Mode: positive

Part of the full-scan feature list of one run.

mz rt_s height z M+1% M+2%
839.333 318 8.3e1 1 52 22
700.274 318 3.8e1 - - -
119.958 318 3.3e1 - - -
185.113 318 3.1e1 - - -
108.963 319 3.2e1 - - -
154.965 319 7.3e1 - - -
126.968 320 3.6e1 - - -
128.952 321 4.7e1 - - -
130.967 321 3.8e1 - - -
133.931 321 3.0e1 - - -
100.960 322 3.6e1 - - -
443.046 322 1.1e2 - - -
445.047 322 4.8e1 - - -
631.144 322 4.3e1 - - -
484.083 322 2.9e1 - - -
445.040 323 4.2e1 - - -
116.963 323 3.5e1 - - -
159.067 323 3.4e1 - - -
297.086 323 3.4e1 - - -
186.971 325 9.7e1 - - -
149.025 325 4.2e1 - - -
207.142 327 8.1e1 - - -
225.148 327 4.7e1 - - -
140.993 328 9.8e1 - - -
149.930 328 5.4e1 - - -
147.937 329 7.4e1 - - -
114.960 329 4.8e1 - - -
154.967 330 8.1e1 - - -
872.331 330 3.2e1 - - -
130.065 331 4.3e1 - - -
142.990 332 5.5e1 - - -
457.204 332 6.0e1 - - -
186.981 336 7.1e1 - - -
149.024 336 3.8e1 - - -
100.959 337 3.6e1 - - -
202.126 338 8.9e1 - - -
207.158 338 8.1e1 - - -
297.081 338 4.2e1 - - -
207.063 338 3.4e1 - - -
601.256 338 3.3e1 - - -
